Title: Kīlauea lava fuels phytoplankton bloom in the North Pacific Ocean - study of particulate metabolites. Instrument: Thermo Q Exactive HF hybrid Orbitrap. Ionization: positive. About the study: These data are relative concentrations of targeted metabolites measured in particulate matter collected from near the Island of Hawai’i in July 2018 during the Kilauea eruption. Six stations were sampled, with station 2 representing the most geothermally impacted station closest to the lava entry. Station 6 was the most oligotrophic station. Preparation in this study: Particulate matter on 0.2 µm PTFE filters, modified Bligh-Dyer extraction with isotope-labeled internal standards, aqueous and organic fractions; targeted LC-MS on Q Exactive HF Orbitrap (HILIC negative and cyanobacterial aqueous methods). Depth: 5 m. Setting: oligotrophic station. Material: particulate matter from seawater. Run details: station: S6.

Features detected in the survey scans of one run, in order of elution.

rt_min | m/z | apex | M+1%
9.44 | 209.0768 | 7.1e4 | -
9.44 | 288.2533 | 1.6e5 | 20
9.45 | 154.0050 | 6.9e4 | -
9.45 | 368.0347 | 6.8e4 | -
9.45 | 111.0235 | 3.3e4 | -
9.45 | 102.0917 | 8.5e4 | -
9.45 | 327.0079 | 7.4e4 | -
9.45 | 329.0061 | 4.3e4 | -
9.47 | 144.9680 | 3.5e4 | -
9.47 | 102.3006 | 3.3e4 | -
9.47 | 111.5222 | 4.9e4 | -
9.48 | 102.0416 | 7.8e4 | -
9.48 | 122.5569 | 4.1e4 | -
9.48 | 144.9949 | 3.7e4 | -
9.49 | 102.0917 | 8.8e4 | -
9.49 | 244.2636 | 5.5e4 | -
9.50 | 288.2898 | 3.4e5 | 18
9.51 | 188.5634 | 1.6e5 | -
9.52 | 156.9907 | 1.6e5 | -
9.52 | 239.1278 | 4.0e4 | -
9.52 | 183.9883 | 3.2e4 | -
9.53 | 90.5074 | 3.5e4 | -
9.54 | 222.6054 | 5.7e4 | -
9.55 | 209.0767 | 6.3e4 | -
9.55 | 102.0917 | 9.3e4 | -
9.55 | 211.1693 | 6.1e4 | -
9.56 | 102.0272 | 6.3e4 | -
9.56 | 183.9884 | 4.0e4 | -
9.56 | 92.5228 | 3.2e4 | -
9.56 | 211.0617 | 3.1e4 | -
9.56 | 156.9906 | 1.8e5 | -
9.56 | 303.8838 | 4.4e4 | -
9.57 | 99.0141 | 3.3e4 | -
9.57 | 102.0415 | 7.5e4 | -
9.57 | 122.5566 | 4.3e4 | -
9.58 | 188.5634 | 1.7e5 | -
9.58 | 197.0202 | 5.7e4 | -
9.58 | 119.0857 | 5.2e4 | -
9.58 | 167.1067 | 3.2e4 | -
9.58 | 111.0206 | 4.1e5 | -
9.59 | 95.0496 | 1.6e5 | -
9.59 | 223.0636 | 4.6e4 | -
9.59 | 122.5363 | 4.0e4 | -
9.59 | 297.2425 | 3.3e4 | -
9.60 | 415.2117 | 6.8e5 | 31
9.60 | 432.2384 | 4.1e5 | 31
9.60 | 460.2696 | 2.7e5 | 26
9.60 | 119.0857 | 7.9e4 | -
9.60 | 281.1383 | 3.2e4 | -
9.60 | 437.1938 | 5.1e4 | -
9.62 | 222.6058 | 5.9e4 | -
9.62 | 183.9879 | 3.3e4 | -
9.62 | 90.0089 | 3.2e4 | -
9.63 | 102.0273 | 8.5e4 | -
9.63 | 258.2792 | 1.9e5 | 21
9.63 | 102.0411 | 8.2e4 | -
9.63 | 251.1642 | 5.1e4 | -
9.64 | 288.2897 | 5.6e5 | 20
9.64 | 188.5634 | 1.9e5 | -
9.64 | 148.0342 | 3.1e4 | -
9.64 | 166.0645 | 1.7e5 | -
9.64 | 268.8813 | 5.7e4 | -
9.66 | 111.5222 | 4.3e4 | -
9.66 | 124.0414 | 1.2e5 | -
9.66 | 102.0917 | 9.2e4 | -
9.67 | 117.0281 | 5.7e4 | -
9.67 | 244.2636 | 4.4e4 | -
9.68 | 122.5381 | 5.0e4 | -
9.68 | 293.2111 | 5.4e4 | -
9.69 | 156.9840 | 6.7e5 | -
9.69 | 233.1900 | 7.5e4 | -
9.69 | 163.0013 | 3.7e4 | -
9.70 | 209.0768 | 9.1e4 | -
9.70 | 179.1260 | 3.9e4 | -
9.70 | 183.9885 | 3.1e4 | -
9.70 | 158.9811 | 2.1e5 | -
9.70 | 222.6068 | 4.9e4 | -
9.70 | 282.2064 | 3.8e4 | -
9.72 | 218.1571 | 3.7e4 | -
9.72 | 124.0413 | 1.2e5 | -
9.72 | 325.2010 | 6.1e4 | -
9.72 | 183.9883 | 3.5e4 | -
9.73 | 135.0441 | 3.4e4 | -
9.73 | 111.0206 | 4.5e5 | -
9.74 | 102.0274 | 8.3e4 | -
9.74 | 214.2530 | 7.3e4 | -
9.74 | 169.0088 | 6.3e4 | -
9.74 | 101.7688 | 3.3e4 | -
9.74 | 102.3007 | 3.3e4 | -
9.75 | 156.9906 | 1.6e5 | -
9.75 | 102.0917 | 9.3e4 | -
9.75 | 149.0597 | 8.1e4 | -
9.76 | 197.0201 | 6.0e4 | -
9.77 | 122.5574 | 4.3e4 | -
9.78 | 113.9640 | 3.3e5 | -
9.78 | 156.9906 | 1.6e5 | -
9.79 | 94.5463 | 2.2e5 | -
9.79 | 200.9912 | 3.7e4 | -
9.79 | 131.0351 | 3.6e4 | -
9.79 | 220.0788 | 3.3e4 | -
9.79 | 122.5383 | 4.2e4 | -
9.80 | 293.2111 | 4.3e4 | -
9.80 | 144.9950 | 3.5e4 | -
9.80 | 297.2425 | 3.6e4 | -
9.80 | 279.2320 | 3.6e4 | -
9.81 | 197.0200 | 5.3e4 | -
9.81 | 102.0917 | 9.1e4 | -
9.81 | 111.5221 | 5.3e4 | -
9.81 | 129.0405 | 4.9e4 | -
9.82 | 156.9906 | 1.5e5 | -
9.82 | 126.5423 | 5.6e4 | -
9.82 | 332.2796 | 4.1e4 | -
9.83 | 111.0206 | 4.3e5 | -
9.83 | 102.0410 | 7.9e4 | -
9.83 | 122.5564 | 4.7e4 | -
9.83 | 144.9945 | 4.2e4 | -
9.84 | 222.6074 | 5.0e4 | -
9.84 | 209.0767 | 7.4e4 | -
9.84 | 194.0215 | 5.8e4 | -
9.85 | 103.5323 | 4.8e4 | -
9.85 | 123.5506 | 9.7e4 | -
9.85 | 102.0917 | 8.6e4 | -
9.86 | 200.9911 | 4.0e4 | -
9.86 | 112.0375 | 3.2e4 | -
9.87 | 234.1620 | 4.5e4 | -
9.88 | 156.9906 | 1.7e5 | -
9.88 | 179.1430 | 3.5e4 | -
9.88 | 280.1908 | 2.2e5 | 19
9.88 | 183.9884 | 3.5e4 | -
9.89 | 267.1719 | 3.6e4 | -
9.89 | 188.5635 | 1.4e5 | -
9.89 | 209.1537 | 4.0e4 | -
9.90 | 111.0206 | 4.8e5 | -
9.91 | 197.0202 | 5.1e4 | -
9.91 | 156.9907 | 1.9e5 | -
9.92 | 200.2009 | 7.3e4 | -
9.94 | 200.9912 | 3.8e4 | -
9.94 | 144.9679 | 3.7e4 | -
9.94 | 139.0295 | 3.1e4 | -
9.95 | 111.5222 | 5.4e4 | -
9.95 | 123.5475 | 4.0e4 | -
9.95 | 124.0414 | 1.2e5 | -
9.96 | 156.9906 | 1.4e5 | -
9.96 | 214.9832 | 3.3e4 | -
9.97 | 122.5574 | 4.3e4 | -
9.97 | 116.0529 | 3.6e4 | -
9.97 | 277.1799 | 3.6e4 | -
9.99 | 123.0405 | 8.4e5 | -
9.99 | 188.5634 | 2.0e5 | -
9.99 | 209.0767 | 7.9e4 | -
9.99 | 102.0261 | 7.1e4 | -
10.00 | 102.0917 | 9.3e4 | -
10.00 | 222.6057 | 5.7e4 | -
10.01 | 122.5568 | 4.5e4 | -
10.01 | 274.0354 | 4.1e4 | -
10.01 | 196.5497 | 3.3e4 | -
10.02 | 102.0274 | 9.2e4 | -
10.03 | 302.3054 | 2.9e5 | 20
10.03 | 315.1956 | 6.8e4 | -
10.05 | 209.0766 | 7.4e4 | -
10.05 | 274.0897 | 3.6e4 | -
10.05 | 222.6074 | 5.0e4 | -
10.05 | 131.0351 | 3.8e4 | -
10.06 | 95.0496 | 1.4e5 | -
10.06 | 209.5729 | 3.5e4 | -
10.08 | 156.9907 | 1.6e5 | -
10.08 | 218.1571 | 3.8e4 | -
10.08 | 149.0234 | 4.2e5 | 9
10.08 | 279.1591 | 1.7e5 | 16
10.08 | 167.0338 | 3.3e4 | -
10.09 | 190.0499 | 5.8e4 | -
10.10 | 276.9132 | 1.6e5 | -
10.10 | 222.6067 | 5.3e4 | -
10.11 | 111.0205 | 4.4e5 | -
10.11 | 102.3007 | 3.2e4 | -
10.11 | 124.0415 | 1.1e5 | -
10.12 | 269.2111 | 1.0e5 | -
10.12 | 155.1066 | 4.7e4 | -
10.12 | 95.0496 | 1.4e5 | -
10.13 | 188.5634 | 1.6e5 | -
10.13 | 111.5218 | 4.2e4 | -
10.14 | 102.0258 | 5.3e4 | -
10.16 | 156.9906 | 1.7e5 | -
10.16 | 111.5411 | 2.7e5 | -
10.17 | 111.0206 | 4.5e5 | -
10.17 | 123.5453 | 1.4e5 | -
10.17 | 122.5385 | 5.0e4 | -
10.17 | 113.9640 | 2.6e5 | -
10.17 | 188.5634 | 1.4e5 | -
10.17 | 342.1916 | 3.1e4 | -
10.18 | 293.9304 | 4.2e4 | -
10.18 | 200.9912 | 3.4e4 | -
10.19 | 258.2793 | 2.3e5 | 15
10.20 | 156.9907 | 1.5e5 | -
10.22 | 325.2374 | 5.9e4 | -
10.22 | 101.7688 | 3.3e4 | -
10.22 | 307.2268 | 3.2e4 | -
10.23 | 102.0917 | 8.4e4 | -
10.24 | 131.0350 | 3.3e4 | -
10.24 | 240.1201 | 4.0e4 | -
10.25 | 221.1173 | 3.4e5 | 17
10.25 | 147.0440 | 2.0e5 | -
10.25 | 259.1694 | 9.5e4 | -
10.25 | 165.0547 | 9.5e4 | -
10.25 | 219.6069 | 4.9e4 | -
10.25 | 203.1067 | 4.5e4 | -
10.25 | 119.0494 | 3.6e4 | -
10.25 | 199.9880 | 5.9e5 | -
10.25 | 214.9862 | 6.8e4 | -
10.26 | 188.5634 | 1.5e5 | -
10.26 | 156.9906 | 1.4e5 | -
10.28 | 102.0917 | 8.5e4 | -
10.29 | 94.5460 | 2.3e5 | -
10.29 | 318.3004 | 3.2e4 | -
10.30 | 399.2508 | 7.9e4 | -
10.30 | 183.9883 | 3.1e4 | -
10.30 | 102.0917 | 8.7e4 | -
10.31 | 124.0414 | 1.1e5 | -
10.31 | 102.0422 | 5.4e4 | -
10.31 | 157.9874 | 3.7e4 | -
10.31 | 188.5634 | 1.7e5 | -
10.31 | 305.2686 | 5.5e4 | -
10.32 | 111.0206 | 4.4e5 | -
10.32 | 327.2505 | 4.7e4 | -
10.32 | 322.2952 | 4.2e4 | -
10.32 | 122.5368 | 4.1e4 | -
10.33 | 261.2424 | 5.1e4 | -
10.33 | 274.0896 | 3.7e4 | -
10.34 | 109.5244 | 5.4e4 | -
10.34 | 111.5222 | 4.4e4 | -
10.34 | 183.9881 | 3.2e4 | -
10.35 | 163.0754 | 8.6e4 | -
10.35 | 225.1849 | 3.2e4 | -
10.35 | 209.0768 | 7.6e4 | -
10.35 | 102.0274 | 6.8e4 | -
10.35 | 258.2428 | 5.0e4 | -
10.35 | 122.5384 | 4.4e4 | -
10.36 | 95.0496 | 1.4e5 | -
10.37 | 102.0413 | 6.8e4 | -
10.37 | 122.5563 | 4.1e4 | -
10.38 | 102.0917 | 9.1e4 | -
10.39 | 103.9559 | 2.0e5 | -
10.39 | 293.1748 | 1.2e5 | 19
10.39 | 188.5635 | 1.6e5 | -
10.40 | 334.8717 | 4.4e4 | -
10.40 | 125.0455 | 6.1e4 | -
10.40 | 131.0350 | 3.8e4 | -
10.41 | 271.2268 | 9.4e4 | 25
10.42 | 209.0766 | 7.1e4 | -
10.43 | 309.9079 | 1.1e5 | -
10.43 | 124.0415 | 1.1e5 | -
10.43 | 102.0917 | 8.9e4 | -
10.43 | 111.5378 | 3.9e4 | -
10.43 | 122.5581 | 3.9e4 | -
10.43 | 144.9960 | 3.8e4 | -
10.44 | 131.0350 | 3.9e4 | -
10.45 | 111.0205 | 4.1e5 | -
10.46 | 156.9906 | 1.4e5 | -
10.46 | 102.0917 | 1.0e5 | -
10.46 | 219.1744 | 5.6e4 | -
10.46 | 300.2897 | 3.1e4 | -
10.47 | 249.1849 | 3.2e5 | 16
10.48 | 188.5634 | 1.5e5 | -
10.48 | 95.0496 | 1.3e5 | -
10.48 | 222.6067 | 5.7e4 | -
10.49 | 183.9882 | 3.3e4 | -
10.49 | 111.0205 | 3.9e5 | -
10.49 | 242.2842 | 1.5e5 | 21
10.49 | 209.0766 | 7.4e4 | -
10.49 | 111.5379 | 4.9e4 | -
10.49 | 144.9950 | 3.5e4 | -
10.50 | 321.2424 | 1.2e5 | 23
10.50 | 399.1226 | 3.5e4 | -
10.50 | 235.1692 | 7.1e5 | 15
10.51 | 125.0381 | 1.4e5 | -
10.51 | 102.0421 | 6.0e4 | -
10.51 | 115.0591 | 3.6e4 | -
10.51 | 122.5570 | 4.0e4 | -
10.52 | 111.0234 | 3.5e4 | -
10.52 | 184.0374 | 7.5e4 | -
10.53 | 124.0414 | 1.1e5 | -
10.53 | 316.3211 | 1.1e5 | 21
10.54 | 124.5437 | 3.9e5 | -
10.54 | 278.9102 | 9.3e4 | -
10.55 | 131.0350 | 4.4e4 | -
10.56 | 111.5222 | 4.2e4 | -
10.57 | 327.0782 | 4.1e5 | 23
10.57 | 372.1361 | 4.1e4 | -
10.57 | 326.1967 | 1.1e5 | -
10.57 | 303.1807 | 3.5e4 | -
10.58 | 156.9907 | 1.4e5 | -
10.59 | 209.0767 | 7.1e4 | -
10.59 | 200.9912 | 3.8e4 | -
10.59 | 139.0299 | 3.2e4 | -
10.60 | 111.5222 | 4.3e4 | -
10.60 | 183.9884 | 3.1e4 | -
10.61 | 111.5380 | 4.4e4 | -
10.62 | 316.3211 | 1.1e5 | 24
10.62 | 102.0259 | 5.6e4 | -
10.62 | 321.2425 | 8.7e4 | 25
10.62 | 102.0421 | 6.7e4 | -
10.62 | 122.5581 | 4.2e4 | -
10.62 | 144.9958 | 3.9e4 | -
10.63 | 299.3057 | 4.5e4 | -
10.64 | 239.2006 | 4.0e4 | -
10.65 | 124.0413 | 1.0e5 | -
10.65 | 122.5577 | 3.4e4 | -
10.66 | 111.0206 | 4.3e5 | -
10.66 | 209.0768 | 6.8e4 | -
10.66 | 111.5380 | 4.9e4 | -
10.66 | 188.5634 | 1.3e5 | -
10.66 | 164.0788 | 5.2e4 | -
10.67 | 232.0807 | 3.5e4 | -
10.68 | 163.0754 | 4.8e5 | -
10.68 | 279.1592 | 3.0e5 | 21
10.68 | 365.1361 | 2.3e5 | 22
10.68 | 343.1541 | 2.1e5 | 24
10.68 | 360.1806 | 1.4e5 | 23
10.68 | 388.2120 | 8.7e4 | 22
10.68 | 101.7688 | 3.2e4 | -
10.69 | 105.0339 | 8.9e4 | -
10.69 | 102.0917 | 1.1e5 | -
10.70 | 123.0405 | 8.2e5 | 12
10.70 | 111.0206 | 3.9e5 | -
10.71 | 222.6075 | 4.9e4 | -
10.71 | 262.1438 | 3.1e4 | -
10.72 | 277.1799 | 9.1e4 | 25
10.72 | 111.5221 | 4.8e4 | -
10.73 | 190.0499 | 8.2e4 | -
10.73 | 205.0860 | 3.3e4 | -
10.73 | 131.0351 | 3.8e4 | -
10.74 | 124.0414 | 9.6e4 | -
10.74 | 103.9559 | 2.0e5 | -
10.75 | 111.0206 | 4.6e5 | -
10.75 | 156.9906 | 1.4e5 | -
10.75 | 475.2976 | 8.2e4 | 34
10.75 | 341.2663 | 3.5e4 | -
10.76 | 200.9909 | 3.4e4 | -
10.77 | 273.1849 | 3.5e4 | -
10.79 | 275.2582 | 6.7e4 | -
10.81 | 102.0412 | 6.7e4 | -
10.81 | 144.9941 | 4.6e4 | -
10.81 | 122.5385 | 4.2e4 | -
10.81 | 148.0342 | 3.3e4 | -
10.81 | 200.9912 | 3.2e4 | -
10.83 | 188.5635 | 1.2e5 | -
10.83 | 209.0768 | 7.1e4 | -
10.84 | 111.5222 | 4.4e4 | -
10.84 | 131.0351 | 4.2e4 | -
10.85 | 238.1986 | 3.2e4 | -
10.85 | 144.9945 | 4.3e4 | -
10.87 | 95.0496 | 1.1e5 | -
10.87 | 389.1119 | 3.2e4 | -
10.88 | 324.8430 | 8.4e4 | -
10.88 | 222.6069 | 4.7e4 | -
10.89 | 124.0414 | 9.9e4 | -
10.89 | 202.0035 | 6.6e4 | -
10.90 | 156.9907 | 1.4e5 | -
10.90 | 199.1693 | 4.3e4 | -
10.91 | 199.9880 | 5.0e5 | -
10.91 | 325.8802 | 7.8e4 | -
10.92 | 188.5634 | 1.5e5 | -
10.92 | 199.0077 | 3.1e4 | -
10.93 | 232.1697 | 5.4e4 | -
10.94 | 124.0413 | 1.0e5 | -
10.94 | 102.0917 | 9.1e4 | -
10.95 | 188.5634 | 1.3e5 | -
10.95 | 397.0961 | 5.1e4 | -
10.95 | 111.5221 | 3.9e4 | -
10.95 | 195.0200 | 3.2e4 | -
10.96 | 335.1254 | 2.9e5 | 19
10.96 | 358.2014 | 2.8e5 | 25
10.96 | 190.0499 | 2.7e5 | 9
10.96 | 205.0860 | 2.1e5 | 14
10.97 | 91.0548 | 6.9e5 | 7
10.97 | 343.0967 | 6.4e4 | -
10.97 | 330.1700 | 5.1e4 | -
10.97 | 121.0286 | 5.1e4 | -
10.97 | 351.0993 | 3.5e4 | -
10.97 | 217.0754 | 3.3e4 | -
10.97 | 156.9907 | 1.4e5 | -
10.97 | 111.5379 | 4.5e4 | -
10.98 | 111.0206 | 4.0e5 | -
10.99 | 200.9912 | 3.8e4 | -
10.99 | 377.3262 | 3.3e4 | -
11.00 | 123.0406 | 7.6e5 | -
11.00 | 350.3266 | 4.3e4 | -
11.00 | 218.1571 | 4.1e4 | -
11.00 | 181.0478 | 1.6e5 | -
11.00 | 115.0590 | 3.2e4 | -
11.01 | 111.5380 | 5.3e4 | -
11.01 | 355.2820 | 4.4e4 | -
11.02 | 554.2568 | 5.0e4 | -
11.02 | 95.5460 | 3.8e4 | -
11.03 | 102.0273 | 6.9e4 | -
11.03 | 519.2197 | 6.4e4 | -
11.04 | 124.0414 | 9.7e4 | -
11.05 | 131.0351 | 4.3e4 | -
11.05 | 188.5635 | 1.4e5 | -
11.05 | 197.0202 | 6.0e4 | -
